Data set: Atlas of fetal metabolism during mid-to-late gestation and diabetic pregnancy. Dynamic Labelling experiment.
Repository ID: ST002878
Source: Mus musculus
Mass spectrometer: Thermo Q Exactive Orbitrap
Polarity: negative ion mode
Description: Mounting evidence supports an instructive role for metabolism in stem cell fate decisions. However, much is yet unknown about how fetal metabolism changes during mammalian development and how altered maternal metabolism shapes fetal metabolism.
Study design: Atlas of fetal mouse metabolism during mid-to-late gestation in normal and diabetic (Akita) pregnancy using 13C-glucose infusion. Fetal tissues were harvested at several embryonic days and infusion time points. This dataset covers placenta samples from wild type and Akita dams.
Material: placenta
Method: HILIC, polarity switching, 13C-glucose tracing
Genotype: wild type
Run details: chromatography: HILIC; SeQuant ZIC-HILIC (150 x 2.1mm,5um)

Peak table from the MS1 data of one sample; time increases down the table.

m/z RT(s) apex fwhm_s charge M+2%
108.0111 529 1.3e5 13 - -
167.9958 529 1.3e5 13 - -
125.0229 529 1.2e5 16 - -
248.0766 529 1.2e5 13 - -
265.1472 529 1.1e5 42 - -
234.0609 529 8.9e4 16 - -
294.0822 529 8.8e4 13 - -
228.0479 529 8.3e4 13 - -
141.0178 529 8.3e4 13 - -
177.0392 529 8.2e4 16 - -
220.0816 529 8.1e4 13 - -
189.0504 529 7.9e4 13 - -
202.1186 529 7.3e4 13 - -
396.1132 529 7.0e4 13 - -
270.0282 529 6.6e4 29 - -
189.0032 529 5.9e4 10 - -
277.1835 529 5.6e4 29 - -
323.0772 529 5.5e4 13 - -
329.0546 529 4.3e4 16 - -
291.1992 529 3.7e4 46 - -
97.0281 529 3.3e4 35 - -
210.9855 529 3.2e4 16 - -
281.0869 529 3.2e4 23 - -
187.1076 529 2.5e4 16 - -
317.0269 529 2.4e4 26 - -
199.0964 529 2.2e4 48 - -
152.0702 529 1.9e4 87 - -
187.0600 529 1.9e4 39 - -
341.1077 533 2.6e5 26 1 -
270.9674 533 1.8e5 13 - -
306.9883 533 1.6e5 16 - -
138.9788 533 1.4e5 16 - -
438.9831 533 1.3e5 13 - -
266.0874 533 1.3e5 19 - -
406.0373 533 1.2e5 13 - -
383.1184 533 1.2e5 26 - -
113.0230 533 1.2e5 19 - -
306.0756 533 1.1e5 19 - -
160.0238 533 1.1e5 13 - -
166.0165 533 1.0e5 16 - -
284.0074 533 8.7e4 23 - -
355.9321 533 8.6e4 13 - -
807.1796 533 8.1e4 13 - -
204.0503 533 7.2e4 19 - -
159.0285 533 6.7e4 16 - -
399.0450 533 6.3e4 13 - -
384.9653 533 6.1e4 16 - -
514.0986 533 5.9e4 13 - -
228.0268 533 4.3e4 13 - -
126.0018 533 3.7e4 16 - -
88.9866 533 2.4e4 13 - -
201.0756 533 2.4e4 16 - -
201.0505 536 2.0e5 13 - -
422.0489 536 1.9e5 13 - -
585.0493 536 1.8e5 13 - -
563.0670 536 1.7e5 22 - -
488.0572 536 1.7e5 13 - -
241.9591 536 1.5e5 19 - -
607.0315 536 1.5e5 13 - -
161.9923 536 1.4e5 19 - -
464.0043 536 1.3e5 13 - -
318.9857 536 1.2e5 13 - -
231.0265 536 9.7e4 16 - -
276.0829 536 9.1e4 13 - -
407.1059 536 9.1e4 13 - -
186.0396 536 8.8e4 13 - -
485.9867 536 8.7e4 16 - -
141.0076 536 6.7e4 16 - -
221.0656 536 6.3e4 26 - -
103.0023 536 5.5e4 19 - -
370.0297 536 5.4e4 13 - -
296.9646 536 5.3e4 13 - -
194.9956 536 5.1e4 13 - -
444.9701 536 4.8e4 13 - -
392.0118 536 4.5e4 13 - -
71.5765 536 4.0e4 13 - -
215.0662 536 3.9e4 36 - -
264.0353 536 3.4e4 26 - -
630.1167 536 2.8e4 13 - -
125.8988 536 2.3e4 68 - -
145.0604 539 1.9e5 20 - -
140.0044 539 9.2e4 16 - -
263.9412 539 7.3e4 16 - -
425.1287 539 7.1e4 29 - -
180.0029 539 6.1e4 16 - -
228.0616 539 5.2e4 16 - -
201.9851 539 4.1e4 16 - -
321.9619 539 3.0e4 16 - -
651.1906 539 2.9e4 16 - -
622.0672 542 2.5e5 13 1 -
297.9545 542 2.5e5 10 - -
291.0827 542 2.4e5 46 - -
302.0638 542 2.1e5 13 - -
371.1117 542 1.8e5 20 - -
315.0213 542 1.5e5 29 - -
279.9441 542 1.4e5 10 - -
372.1161 542 1.3e5 13 - -
217.0455 542 1.2e5 13 - -
415.1015 542 1.1e5 20 - -
254.0332 542 9.9e4 16 - -
246.0722 542 7.3e4 16 - -
150.0214 542 3.9e4 23 - -
275.9437 542 3.9e4 16 - -
253.9968 542 2.3e4 23 - -
220.8827 546 2.6e5 13 - -
105.0179 546 2.6e5 20 - -
357.9464 546 1.9e5 13 - -
208.0274 546 1.9e5 13 - -
314.8794 546 1.8e5 10 - -
326.9878 546 1.6e5 10 - -
261.0067 546 1.5e5 20 - -
196.8937 546 1.5e5 13 - -
140.9160 546 1.4e5 16 - -
280.0125 546 1.3e5 20 - -
420.0203 546 1.3e5 10 - -
335.9647 546 1.0e5 10 - -
296.8685 546 1.0e5 10 - -
455.9231 546 7.9e4 10 - -
178.8830 546 6.6e4 13 - -
210.0067 546 6.3e4 29 - -
238.8934 546 6.3e4 16 - -
163.0234 546 5.4e4 35 - -
433.9412 546 5.3e4 10 - -
399.0700 546 5.2e4 10 - -
477.9049 546 4.7e4 13 - -
177.0027 546 4.1e4 13 - -
497.8796 546 3.1e4 16 - -
255.9119 546 2.9e4 23 - -
156.9347 546 2.8e4 23 - -
158.9240 549 2.3e5 13 - -
412.8810 549 1.6e5 13 - -
96.9588 549 1.1e5 16 - -
356.8605 549 7.5e4 26 - -
98.9724 549 7.2e4 20 - -
436.8266 549 6.7e4 13 - -
434.8627 549 6.7e4 20 - -
532.8393 549 4.4e4 16 - -
318.8755 549 4.1e4 26 - -
534.8026 549 3.9e4 13 - -
416.9646 549 3.5e4 23 - -
319.0360 549 2.5e4 16 - -
559.0225 549 2.4e4 13 - -
136.0390 549 1.4e4 30 - -
264.0718 552 1.5e5 16 - -
298.0452 552 1.2e5 16 - -
493.9986 552 1.0e5 13 - -
133.0050 552 1.0e5 13 - -
237.9798 552 1.0e5 13 - -
378.9800 552 9.4e4 23 - -
396.0217 552 8.6e4 13 - -
254.9358 552 8.2e4 16 - -
336.0611 552 5.8e4 13 - -
304.5784 552 5.4e4 13 - -
166.9736 552 5.3e4 13 - -
341.0872 552 5.2e4 16 - -
272.9467 552 5.1e4 16 - -
133.0210 552 5.0e4 13 - -
515.9798 552 5.0e4 13 - -
476.9566 552 4.2e4 20 - -
418.0038 552 3.8e4 13 - -
656.9990 552 2.8e4 13 - -
336.9989 552 1.9e4 23 - -
252.9723 555 1.5e5 13 - -
782.1420 555 1.5e5 23 1 -
316.9533 555 1.4e5 20 - -
349.0207 555 1.2e5 17 - -
72.9917 555 1.1e5 16 - -
118.9502 555 1.1e5 83 - -
261.0371 555 9.0e4 16 - -
387.1164 555 7.1e4 17 - -
348.0243 555 3.0e4 13 - -
182.9872 555 1.7e4 20 - -
224.0820 555 1.6e4 32 - -
126.0545 555 1.5e4 20 - -
236.9869 559 2.3e5 17 - -
314.9645 559 1.9e5 17 - -
336.8863 559 1.2e5 26 - -
203.0661 559 8.4e4 13 - -
192.0502 559 6.8e4 13 - -
276.8944 559 6.8e4 29 - -
238.9097 559 6.4e4 26 - -
136.9607 559 5.5e4 87 - -
235.9906 559 5.2e4 20 - -
313.9681 559 5.0e4 23 - -
428.0141 559 3.0e4 26 - -
294.9045 559 2.5e4 69 - -
352.8601 559 2.3e4 20 - -
476.8185 559 2.3e4 17 - -
105.9345 559 1.9e4 36 - -
122.0315 559 1.8e4 36 - -
554.8211 559 1.7e4 13 - -
279.5657 562 1.2e5 13 - -
250.0559 562 6.8e4 13 - -
220.8987 562 6.4e4 29 - -
200.9422 562 4.7e4 80 - -
396.8527 562 4.1e4 26 - -
456.8447 562 2.6e4 23 - -
298.8760 562 2.4e4 13 - -
328.9361 565 1.8e5 16 - -
308.0978 565 1.7e5 13 - -
75.0074 565 1.6e5 35 - -
387.0086 565 9.6e4 13 - -
79.9553 565 8.3e4 13 - -
285.0486 565 7.8e4 13 - -
187.1076 565 7.3e4 16 - -
408.9907 565 6.0e4 13 - -
335.1562 565 5.2e4 13 - -
346.9466 565 4.9e4 13 - -
73.9134 565 4.0e4 13 - -
883.1481 565 3.4e4 19 - -
358.8862 565 3.4e4 42 - -
405.1266 565 3.1e4 19 - -
861.1655 565 2.9e4 16 - -
763.1895 569 2.4e5 23 1 10
307.1502 569 1.8e5 16 - -
319.0427 569 1.7e5 16 - -
422.0248 569 1.7e5 13 - -
80.9638 569 1.3e5 39 - -
228.9955 569 1.1e5 16 - -
390.9534 569 9.1e4 19 - -
182.0116 569 8.1e4 19 - -
310.9875 569 7.7e4 32 - -
427.0248 569 7.4e4 16 - -
270.0283 569 7.2e4 26 - -
135.0338 569 6.9e4 16 - -
157.0104 569 6.6e4 16 - -
444.0898 569 6.1e4 13 - -
135.0328 569 5.5e4 32 - -
224.0224 569 5.0e4 16 - -
348.9543 569 4.1e4 13 - -
264.0152 569 4.1e4 13 - -
226.0016 569 3.6e4 13 - -
645.9201 569 3.5e4 13 - -
545.1702 569 3.5e4 19 - -
785.1715 569 3.2e4 19 - -
387.9685 569 3.0e4 39 - -
309.9915 569 2.5e4 36 - -
135.0217 569 2.2e4 26 - -
238.0064 569 2.0e4 26 - -
144.0653 569 1.7e4 22 - -
189.0505 572 2.1e5 16 - -
217.9730 572 1.5e5 16 - -
647.9279 572 9.7e4 13 - -
486.0308 572 8.4e4 13 - -
549.9510 572 7.9e4 16 - -
565.9535 572 6.3e4 13 - -
196.9901 572 6.1e4 16 - -
315.9501 572 5.6e4 16 - -
182.9956 572 5.5e4 19 - -
124.0001 572 4.4e4 16 - -
337.9319 572 4.2e4 13 - -
152.0061 572 3.9e4 13 - -
605.1915 572 3.8e4 55 - -
587.1808 572 3.2e4 16 - -
739.0574 572 3.2e4 19 - -
717.0740 572 2.9e4 13 - -
456.0202 572 2.7e4 13 - -
125.8988 572 2.4e4 26 - -
567.1525 572 2.4e4 19 - -
131.0701 572 1.4e4 29 - -
156.1017 572 1.4e4 39 - -
122.9745 572 1.3e4 26 - -
338.9876 575 1.1e5 16 - -
125.0054 575 1.0e5 16 - -
503.1604 575 9.3e4 23 1 -
360.9697 575 8.0e4 13 - -
565.0103 575 7.8e4 29 - -
453.0192 575 7.1e4 13 - -
293.9684 575 6.6e4 13 - -
862.2106 575 5.7e4 13 - -
240.5464 575 5.4e4 13 - -
687.1943 575 5.2e4 22 - -
125.0030 575 5.2e4 16 - -
449.0324 575 4.1e4 13 - -
782.9820 575 3.5e4 13 - -
806.2324 575 2.7e4 23 - -
398.9542 575 2.4e4 22 - -
261.0673 575 2.3e4 58 - -
447.9334 575 2.3e4 13 - -
152.9981 575 2.0e4 13 - -
109.0281 575 1.9e4 32 - -
580.0773 575 1.8e4 13 - -
173.0807 575 1.7e4 368 - -
609.0094 578 1.3e5 13 - -
706.9865 578 1.3e5 16 - -
504.0827 578 1.1e5 16 - -
104.0339 578 1.0e5 16 - -
262.9931 578 9.0e4 16 - -
176.0188 578 9.0e4 13 - -
522.0401 578 8.4e4 16 - -
669.0193 578 7.9e4 13 - -
111.0186 578 7.8e4 22 - -
222.0609 578 7.4e4 16 - -
643.0234 578 6.8e4 13 - -
603.0025 578 5.5e4 13 - -
591.0423 578 3.7e4 13 - -
526.0648 578 2.7e4 13 - -
176.0552 578 2.4e4 13 - -
114.9348 578 2.0e4 76 - -
868.2923 578 1.6e4 19 - -
155.0701 578 1.5e4 35 - -
480.9709 581 1.9e5 13 - -
424.9757 581 1.7e5 13 - -
230.9959 581 1.4e5 13 - -
388.9647 581 1.1e5 32 - -
522.9523 581 9.9e4 13 - -
323.0276 581 9.2e4 16 - -
385.6044 581 8.4e4 13 - -
106.0397 581 8.0e4 13 - -
330.0586 581 6.4e4 16 - -
401.0320 581 3.3e4 13 - -
274.8715 581 1.8e4 23 - -
356.8971 581 1.5e4 50 - -
482.0082 584 1.5e5 13 - -
440.0267 584 1.2e5 13 - -
239.0026 584 8.9e4 32 - -
291.0828 584 8.2e4 27 - -
254.9902 584 7.1e4 13 - -
460.0264 584 7.1e4 13 - -
357.0695 584 6.6e4 13 - -
308.9776 584 6.2e4 13 - -
211.0003 584 5.4e4 13 - -
316.9802 584 4.5e4 23 - -
466.9416 584 3.1e4 32 - -
294.9930 584 1.6e4 20 - -
140.9850 584 1.6e4 53 - -
318.9997 588 2.2e5 13 - -
536.0671 588 1.5e5 13 - -
271.9993 588 1.3e5 16 - -
431.0964 588 1.0e5 16 - -
402.0796 588 7.6e4 13 - -
450.1287 588 5.6e4 13 - -
150.0215 588 5.1e4 16 - -
325.0705 588 4.8e4 24 - -
338.8860 588 4.5e4 94 - -
313.0341 588 4.5e4 37 - -
260.9095 588 4.2e4 77 - -
372.8566 588 2.3e4 24 - -
767.2445 588 2.2e4 30 - -
272.0881 588 1.8e4 26 - -
176.9428 588 1.8e4 27 - -
300.9019 588 1.7e4 44 - -
144.0289 588 1.7e4 20 - -
315.0403 588 1.5e4 20 - -
317.0981 591 2.6e5 13 - -
336.9989 591 2.4e5 17 - -
252.9235 591 2.0e5 34 - -
387.1069 591 1.9e5 16 - -
378.9802 591 1.7e5 17 - -
356.9983 591 1.4e5 13 - -
447.0614 591 1.4e5 13 - -
414.9759 591 9.3e4 17 - -
281.0037 591 8.7e4 13 - -
294.8796 591 6.1e4 27 - -
416.9644 591 5.5e4 13 - -
330.9009 591 5.3e4 27 - -
235.9123 591 3.7e4 31 - -
314.9647 591 3.5e4 31 - -
168.9894 591 3.2e4 13 - -
253.9230 591 2.1e4 27 - -
154.0609 591 2.1e4 41 - -
172.9914 591 1.8e4 24 - -
351.0987 591 1.6e4 34 - -
267.0716 591 1.4e4 13 - -
209.0293 594 1.8e5 34 - -
340.9392 594 1.7e5 21 - -
312.8903 594 1.5e5 27 1 14
244.9517 594 1.5e5 20 - -
166.9738 594 1.0e5 14 - -
199.0001 594 9.2e4 17 - -
118.9973 594 6.7e4 17 - -
286.0125 594 6.0e4 51 - -
205.0342 594 5.5e4 14 - -
294.0280 594 4.3e4 14 - -
515.1105 594 2.1e4 14 - -
174.0396 594 2.0e4 34 - -
320.0201 594 1.7e4 14 - -
461.1588 594 1.5e4 68 - -
281.1499 594 1.3e4 41 - -
201.1346 598 1.0e5 17 - -
196.9278 598 5.5e4 51 - -
260.8917 598 4.6e4 44 - -
158.9427 598 4.3e4 47 - -
149.0079 598 4.3e4 14 - -
307.9943 598 3.3e4 54 - -
175.0236 598 3.1e4 21 - -
210.9306 598 2.1e4 17 - -
240.8889 598 1.9e4 34 - -
184.0603 598 1.8e4 55 - -
300.8839 598 1.6e4 28 - -
235.9908 598 1.6e4 23 - -
189.0758 598 1.5e4 41 - -
827.2658 601 2.2e5 24 1 11
742.0667 601 2.1e5 14 - -
316.0335 601 2.1e5 17 - -
158.0810 601 2.0e5 14 - -
202.0710 601 1.3e5 14 - -
274.1403 601 1.2e5 14 - -
228.0504 601 1.2e5 14 - -
297.0696 601 1.1e5 14 - -
